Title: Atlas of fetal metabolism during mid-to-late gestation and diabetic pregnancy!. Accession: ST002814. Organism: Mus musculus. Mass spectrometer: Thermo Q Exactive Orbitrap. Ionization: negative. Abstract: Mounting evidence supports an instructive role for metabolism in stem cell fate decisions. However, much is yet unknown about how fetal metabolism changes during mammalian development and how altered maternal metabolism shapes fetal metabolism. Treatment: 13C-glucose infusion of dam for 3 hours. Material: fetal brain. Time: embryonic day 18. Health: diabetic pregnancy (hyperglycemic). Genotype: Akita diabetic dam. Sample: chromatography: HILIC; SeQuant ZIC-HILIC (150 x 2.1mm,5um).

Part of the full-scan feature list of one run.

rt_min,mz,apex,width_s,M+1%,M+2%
1.90,465.143,1.0e5,12,-,-
1.90,285.206,9.8e4,21,-,-
1.90,185.117,4.8e4,34,-,-
1.90,156.102,3.4e4,24,-,-
1.90,99.044,3.1e4,28,-,-
1.90,93.016,3.0e4,302,-,-
1.95,213.160,2.3e5,9,-,-
1.95,916.469,2.0e5,15,83,-
1.95,903.461,1.7e5,12,101,-
1.95,232.068,1.7e5,12,-,-
1.95,164.977,1.2e5,12,-,-
1.95,145.086,8.9e4,9,-,-
1.95,222.043,8.5e4,9,-,-
1.95,159.101,8.1e4,15,-,-
1.95,173.117,7.5e4,18,-,-
1.95,377.268,5.8e4,15,-,-
1.95,227.092,4.8e4,19,-,-
1.95,185.027,4.1e4,24,-,-
1.95,201.112,3.3e4,50,-,-
2.00,200.128,1.4e5,15,-,-
2.00,189.112,1.2e5,12,-,-
2.00,229.155,1.1e5,9,-,-
2.00,157.086,1.0e5,12,-,-
2.00,171.101,1.0e5,36,-,-
2.00,163.015,9.9e4,9,-,-
2.00,183.102,8.1e4,21,-,-
2.00,187.096,6.6e4,18,-,-
2.00,185.081,6.4e4,21,-,-
2.00,218.048,6.3e4,15,-,-
2.00,184.097,6.2e4,9,-,-
2.00,127.075,5.9e4,15,-,-
2.00,169.086,5.7e4,12,-,-
2.00,152.070,5.5e4,15,-,-
2.00,215.092,5.3e4,34,-,-
2.00,155.070,4.2e4,24,-,-
2.00,213.077,4.2e4,28,-,-
2.00,113.059,3.6e4,34,-,-
2.05,199.006,2.4e5,19,-,-
2.05,390.108,6.1e4,13,-,-
2.05,226.108,5.6e4,31,-,-
2.05,173.081,5.5e4,28,-,-
2.05,201.076,4.4e4,38,-,-
2.05,215.139,4.0e4,22,-,-
2.10,165.054,1.3e5,25,14,-
2.10,182.955,8.2e4,101,-,-
2.10,160.042,4.8e4,32,-,-
2.10,273.091,4.4e4,32,-,-
2.10,310.129,3.7e4,34,-,-
2.15,172.990,9.0e4,16,-,-
2.15,191.102,7.7e4,32,-,-
2.15,145.049,7.7e4,54,-,-
2.15,156.065,4.3e4,65,-,-
2.15,201.123,3.8e4,41,-,-
2.15,102.063,3.2e4,108,-,-
2.15,208.028,1.8e4,22,-,-
2.21,91.021,1.3e5,32,-,-
2.21,242.006,8.8e4,22,-,-
2.21,665.300,8.3e4,16,47,-
2.21,206.021,4.6e4,19,-,-
2.21,137.023,3.2e4,25,-,-
2.21,214.987,2.5e4,16,-,-
2.21,256.988,1.8e4,16,-,-
2.26,115.039,1.6e5,38,-,-
2.26,178.050,1.0e5,38,-,-
2.26,158.081,9.3e4,51,-,-
2.26,126.001,6.1e4,32,-,-
2.26,200.038,4.2e4,35,-,-
2.26,139.006,3.4e4,114,-,-
2.26,171.113,3.1e4,32,-,-
2.26,151.039,1.8e4,54,-,-
2.26,187.116,1.6e4,45,-,-
2.26,234.080,1.6e4,22,-,-
2.26,271.094,1.5e4,38,-,-
2.26,141.091,1.2e4,28,-,-
2.31,296.082,1.1e5,35,-,-
2.36,182.934,8.8e4,16,-,-
2.36,149.026,5.6e4,38,-,-
2.36,184.967,5.1e4,35,-,-
2.41,275.103,4.1e4,41,-,-
2.41,127.050,3.7e4,35,-,-
2.41,188.034,2.7e4,41,-,-
2.41,121.013,2.6e4,25,-,-
2.47,277.059,6.3e4,29,-,-
2.47,411.188,4.3e4,32,-,-
2.47,727.372,4.0e4,22,37,-
2.47,166.060,2.0e4,38,-,-
2.47,279.056,1.9e4,26,-,-
2.47,479.213,1.8e4,22,-,-
2.47,252.037,1.6e4,35,-,-
2.52,146.027,2.0e5,42,-,-
2.52,188.985,1.8e5,16,-,-
2.52,304.078,9.5e4,32,11,-
2.52,257.077,5.2e4,32,-,-
2.52,184.987,3.6e4,77,-,-
2.52,263.064,2.3e4,29,-,-
2.52,121.063,2.2e4,32,-,-
2.52,285.072,2.2e4,29,-,-
2.52,121.024,1.5e4,29,-,-
2.52,452.170,1.4e4,26,-,-
2.52,178.034,1.3e4,32,-,-
